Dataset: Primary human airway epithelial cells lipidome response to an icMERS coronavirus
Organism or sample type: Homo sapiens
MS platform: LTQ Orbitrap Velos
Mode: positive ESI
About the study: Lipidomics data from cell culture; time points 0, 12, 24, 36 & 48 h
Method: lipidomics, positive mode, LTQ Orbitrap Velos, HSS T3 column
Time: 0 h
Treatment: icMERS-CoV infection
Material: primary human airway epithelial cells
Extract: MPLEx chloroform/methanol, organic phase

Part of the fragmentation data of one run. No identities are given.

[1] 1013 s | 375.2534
* 232.1410 -> 4
* 259.1850 -> 28
* 274.1872 -> 66
* 290.2671 -> 4
* 291.2261 -> 100
* 292.1976 -> 9
* 301.2397 -> 3
* 317.2540 -> 16
* 318.1985 -> 21
* 331.2890 -> 7
* 357.2801 -> 11

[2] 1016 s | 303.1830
* 107.1441 -> 5
* 135.0664 -> 24
* 145.0531 -> 5
* 149.1375 -> 11
* 163.0938 -> 9
* 181.0691 -> 6
* 190.7943 -> 25
* 201.1628 -> 12
* 217.1938 -> 5
* 219.1329 -> 63
* 220.1021 -> 37
* 229.2480 -> 4
* 233.2153 -> 6
* 243.1493 -> 8
* 245.2950 -> 8
* 246.9454 -> 100
* 248.0518 -> 7
* 257.2865 -> 17
* 261.2696 -> 5
* 267.2304 -> 9
* 275.2448 -> 10
* 285.2346 -> 68

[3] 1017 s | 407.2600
* 136.1118 -> 5
* 140.1429 -> 10
* 149.0592 -> 10
* 168.1252 -> 5
* 169.0256 -> 10
* 185.1280 -> 16
* 186.1358 -> 29
* 215.1413 -> 4
* 251.2007 -> 4
* 292.1975 -> 6
* 293.2005 -> 7
* 303.1813 -> 29
* 304.1840 -> 55
* 305.1869 -> 100
* 322.1949 -> 6
* 323.1982 -> 9
* 361.3107 -> 6
* 371.2937 -> 5
* 375.2533 -> 5
* 377.2568 -> 56
* 389.2462 -> 4
* 389.3044 -> 38

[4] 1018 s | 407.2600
* 169.0609 -> 5
* 303.1605 -> 25
* 304.1652 -> 54
* 305.1512 -> 79
* 305.9161 -> 4
* 361.2333 -> 3
* 375.2636 -> 7
* 376.3057 -> 11
* 377.2614 -> 100
* 389.2943 -> 23

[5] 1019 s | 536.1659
* 149.0446 -> 49
* 167.0551 -> 18
* 221.0840 -> 10
* 223.0631 -> 10
* 225.0427 -> 4
* 239.0943 -> 7
* 281.0506 -> 58
* 299.0612 -> 100
* 326.9642 -> 3
* 341.0169 -> 8
* 344.9759 -> 22
* 359.0278 -> 16
* 415.0357 -> 46

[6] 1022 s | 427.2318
* 129.0584 -> 23
* 185.1504 -> 9
* 267.2524 -> 8
* 269.2333 -> 98
* 271.1479 -> 30
* 287.2458 -> 22
* 295.2347 -> 10
* 297.1268 -> 15
* 309.3220 -> 8
* 313.2987 -> 37
* 315.3335 -> 24
* 327.2666 -> 25
* 340.2756 -> 32
* 353.3615 -> 10
* 354.2183 -> 23
* 367.2540 -> 26
* 371.2298 -> 68
* 385.1489 -> 8
* 395.3191 -> 10
* 409.3240 -> 100
* 410.3614 -> 55
* 418.4423 -> 17

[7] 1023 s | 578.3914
* 156.0988 -> 42
* 174.1279 -> 100
* 405.2680 -> 71
* 518.4034 -> 6
* 519.3907 -> 10
* 520.4541 -> 7
* 523.2453 -> 12
* 533.2338 -> 4
* 534.2247 -> 3
* 537.2695 -> 6
* 542.3334 -> 4
* 543.3851 -> 3
* 548.0914 -> 3
* 560.2433 -> 36
* 561.3295 -> 21
* 570.2807 -> 5

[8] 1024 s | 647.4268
* 283.0510 -> 7
* 306.9028 -> 3
* 488.8080 -> 5
* 489.5299 -> 6
* 508.5100 -> 9
* 515.7241 -> 6
* 535.4659 -> 16
* 539.0257 -> 12
* 545.4509 -> 43
* 546.4991 -> 7
* 547.4750 -> 9
* 563.4553 -> 100
* 564.4930 -> 5
* 573.4382 -> 5
* 587.4143 -> 5
* 588.4495 -> 4
* 589.4109 -> 4
* 591.4397 -> 18
* 600.6581 -> 11
* 629.4514 -> 50
* 630.5742 -> 9
* 638.5671 -> 9

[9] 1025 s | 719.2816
* 357.2296 -> 13
* 371.2256 -> 13
* 385.3264 -> 19
* 459.4980 -> 13
* 533.3239 -> 15
* 569.7179 -> 12
* 603.5272 -> 14
* 619.5108 -> 12
* 639.6637 -> 15
* 643.1606 -> 15
* 647.3977 -> 13
* 657.5579 -> 14
* 658.5699 -> 22
* 659.5006 -> 38
* 661.4603 -> 25
* 675.6921 -> 15
* 683.3920 -> 20
* 685.5015 -> 17
* 701.5554 -> 100
* 702.5988 -> 20
* 710.9062 -> 18
* 717.5009 -> 13

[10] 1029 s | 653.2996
* 541.1886 -> 17
* 579.2577 -> 8
* 597.2729 -> 100
* 598.1955 -> 5
* 635.3275 -> 12

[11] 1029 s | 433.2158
* 98.9841 -> 12
* 105.0334 -> 28
* 115.0541 -> 11
* 193.1009 -> 100

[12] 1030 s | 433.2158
* 104.9774 -> 36
* 193.0276 -> 8
* 309.1419 -> 31
* 313.1498 -> 7
* 320.9229 -> 4
* 377.1953 -> 4
* 415.2624 -> 100
* 416.2509 -> 6

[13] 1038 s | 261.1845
* 107.0990 -> 10
* 108.9791 -> 4
* 121.1284 -> 4
* 135.0387 -> 37
* 139.1167 -> 4
* 149.0991 -> 58
* 163.1070 -> 76
* 173.1692 -> 4
* 177.1210 -> 89
* 189.0992 -> 5
* 191.1248 -> 35
* 201.1299 -> 13
* 203.2350 -> 12
* 205.0656 -> 45
* 205.9196 -> 4
* 215.1663 -> 3
* 217.1070 -> 19
* 219.1614 -> 8
* 233.2203 -> 7
* 242.2870 -> 3
* 243.1351 -> 100
* 243.9395 -> 9

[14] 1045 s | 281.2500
* 123.0548 -> 6
* 139.0743 -> 3
* 165.2131 -> 3
* 169.1340 -> 4
* 205.1554 -> 3
* 206.1143 -> 4
* 207.0701 -> 9
* 223.2050 -> 6
* 224.2391 -> 3
* 235.2388 -> 13
* 238.2501 -> 3
* 245.2256 -> 24
* 263.2529 -> 100
* 264.2247 -> 7

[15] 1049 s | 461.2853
* 237.2249 -> 4
* 321.3490 -> 5
* 335.1568 -> 6
* 339.2415 -> 18
* 345.3204 -> 4
* 347.3600 -> 4
* 348.3306 -> 14
* 359.1084 -> 4
* 373.3763 -> 6
* 389.3676 -> 4
* 400.6884 -> 5
* 401.3987 -> 9
* 403.3551 -> 14
* 404.3633 -> 5
* 405.4025 -> 29
* 415.4175 -> 15
* 417.4807 -> 6
* 419.4573 -> 5
* 425.3910 -> 10
* 426.3794 -> 7
* 443.3181 -> 100
* 444.3999 -> 36

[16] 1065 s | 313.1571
* 90.9891 -> 14
* 149.0198 -> 23
* 217.0703 -> 62
* 235.0867 -> 68
* 239.1853 -> 5
* 253.1672 -> 8
* 257.2598 -> 10
* 271.1792 -> 4
* 281.2643 -> 6
* 284.2704 -> 78
* 285.2715 -> 25
* 295.1511 -> 100
* 296.2496 -> 5

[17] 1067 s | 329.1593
* 129.1435 -> 11
* 169.1626 -> 10
* 170.1052 -> 7
* 171.0995 -> 11
* 183.1073 -> 56
* 187.0157 -> 25
* 189.1208 -> 7
* 207.2279 -> 9
* 209.1618 -> 13
* 231.2343 -> 7
* 241.1983 -> 6
* 251.1294 -> 24
* 253.0256 -> 23
* 255.2076 -> 17
* 269.2197 -> 34
* 273.1567 -> 24
* 283.1611 -> 7
* 287.3023 -> 10
* 293.3526 -> 9
* 301.2927 -> 7
* 311.2337 -> 100
* 312.3220 -> 24

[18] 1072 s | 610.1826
* 149.0444 -> 16
* 167.0548 -> 5
* 221.0838 -> 25
* 239.0944 -> 14
* 281.0504 -> 12
* 285.0088 -> 27
* 299.0610 -> 21
* 344.9758 -> 5
* 355.0692 -> 100
* 400.9836 -> 10
* 415.0355 -> 10
* 418.9937 -> 7

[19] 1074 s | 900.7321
* 384.3945 -> 13
* 555.7721 -> 13
* 632.6233 -> 17
* 715.3322 -> 16
* 715.9658 -> 32
* 780.4457 -> 13
* 801.4250 -> 15
* 809.5571 -> 13
* 815.8711 -> 12
* 839.5464 -> 25
* 840.4652 -> 33
* 841.5668 -> 16
* 842.9055 -> 31
* 843.5765 -> 23
* 847.8866 -> 12
* 856.4603 -> 14
* 864.7238 -> 35
* 865.6614 -> 35
* 868.8207 -> 14
* 874.9641 -> 15
* 882.6960 -> 94
* 883.7070 -> 100

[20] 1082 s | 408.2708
* 169.0818 -> 27
* 170.0777 -> 5
* 185.1968 -> 5
* 249.1163 -> 17
* 279.2346 -> 23
* 280.2759 -> 4
* 281.2336 -> 7
* 297.2757 -> 40
* 306.2897 -> 5
* 310.2462 -> 7
* 328.1907 -> 35
* 345.3311 -> 4
* 348.3442 -> 6
* 349.2237 -> 6
* 350.3654 -> 10
* 352.3318 -> 6
* 363.1576 -> 5
* 372.3471 -> 13
* 373.2607 -> 100
* 389.4059 -> 12
* 390.3488 -> 89
* 391.3092 -> 79

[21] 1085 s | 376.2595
* 264.2731 -> 3
* 291.0747 -> 7
* 292.1599 -> 5
* 293.1526 -> 23
* 298.1110 -> 6
* 302.2217 -> 7
* 313.2392 -> 7
* 318.3138 -> 7
* 330.2743 -> 4
* 331.2225 -> 4
* 332.2297 -> 4
* 340.2835 -> 5
* 341.2578 -> 7
* 358.2774 -> 100
* 359.2125 -> 24
* 366.8767 -> 4

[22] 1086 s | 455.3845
* 249.2545 -> 6
* 253.2868 -> 6
* 323.2414 -> 8
* 356.0537 -> 6
* 367.2637 -> 6
* 371.3767 -> 9
* 381.2896 -> 9
* 395.3048 -> 17
* 396.3488 -> 6
* 397.4193 -> 8
* 398.2269 -> 6
* 399.2658 -> 9
* 401.2622 -> 6
* 409.4817 -> 5
* 411.4330 -> 16
* 414.2245 -> 12
* 419.3951 -> 12
* 427.3033 -> 7
* 437.3161 -> 100
* 438.4612 -> 63
* 446.8516 -> 92
* 447.4636 -> 34

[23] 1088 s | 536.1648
* 149.0447 -> 48
* 167.0552 -> 18
* 221.0842 -> 11
* 223.0633 -> 10
* 225.0425 -> 3
* 239.0947 -> 5
* 281.0508 -> 57
* 299.0614 -> 100
* 341.0175 -> 8
* 344.9761 -> 21
* 359.0282 -> 17
* 415.0362 -> 44

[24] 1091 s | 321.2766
* 123.0898 -> 5
* 135.0808 -> 4
* 137.1780 -> 4
* 149.0911 -> 4
* 151.1418 -> 5
* 165.1396 -> 4
* 195.1979 -> 4
* 209.1256 -> 100
* 219.1900 -> 4
* 237.2510 -> 4
* 263.1984 -> 5
* 265.1962 -> 5
* 277.2142 -> 6
* 279.1450 -> 3
* 285.1869 -> 5
* 303.2138 -> 54
* 304.0327 -> 3

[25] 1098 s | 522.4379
* 145.0392 -> 12
* 217.0318 -> 6
* 289.1588 -> 23
* 361.2080 -> 8
* 433.2615 -> 8
* 504.3298 -> 10
* 505.4315 -> 100

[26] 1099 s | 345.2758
* 155.1087 -> 4
* 156.1055 -> 93
* 168.0519 -> 23
* 310.2343 -> 38
* 328.2392 -> 100

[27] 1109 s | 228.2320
* 95.1264 -> 8
* 110.0254 -> 3
* 111.0892 -> 3
* 128.0795 -> 21
* 130.1089 -> 5
* 133.1277 -> 3
* 142.1742 -> 8
* 153.1451 -> 4
* 154.1602 -> 7
* 169.0682 -> 13
* 170.1268 -> 5
* 171.1370 -> 12
* 172.0080 -> 8
* 175.1820 -> 34
* 182.2340 -> 5
* 193.2283 -> 75
* 193.9859 -> 3
* 210.2084 -> 78
* 211.1651 -> 100
* 212.1707 -> 8

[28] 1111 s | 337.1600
* 109.1114 -> 4
* 123.1245 -> 4
* 149.1844 -> 4
* 165.1449 -> 4
* 195.0716 -> 5
* 205.1967 -> 3
* 215.1758 -> 3
* 235.2534 -> 4
* 245.3042 -> 4
* 253.2607 -> 3
* 263.2310 -> 10
* 265.2737 -> 3
* 277.1298 -> 6
* 279.2024 -> 7
* 281.2488 -> 8
* 291.3598 -> 6
* 293.2884 -> 3
* 295.3223 -> 3
* 301.3613 -> 14
* 319.3062 -> 100

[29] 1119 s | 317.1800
* 117.1090 -> 63
* 118.0628 -> 83
* 119.1281 -> 19
* 149.1865 -> 14
* 179.0830 -> 7
* 191.1944 -> 9
* 193.1375 -> 7
* 194.1575 -> 14
* 195.2034 -> 18
* 196.1849 -> 6
* 229.1568 -> 8
* 233.2010 -> 10
* 257.2532 -> 8
* 259.2427 -> 7
* 261.2277 -> 24
* 271.2730 -> 16
* 273.2563 -> 7
* 275.2836 -> 9
* 289.3101 -> 12
* 298.3242 -> 14
* 299.2748 -> 100
* 300.2277 -> 19

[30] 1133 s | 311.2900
* 81.0973 -> 10
* 95.1042 -> 19
* 97.0875 -> 10
* 111.1120 -> 9
* 123.1190 -> 38
* 125.1612 -> 15
* 127.0834 -> 13
* 137.1378 -> 25
* 149.1211 -> 10
* 151.1793 -> 100
* 165.1816 -> 39
* 177.2267 -> 13
* 179.2062 -> 27
* 191.1762 -> 21
* 193.1523 -> 7
* 205.2458 -> 17
* 219.2363 -> 8
* 233.2552 -> 27
* 251.3113 -> 14
* 267.3362 -> 8
* 275.2857 -> 74
* 293.2623 -> 65
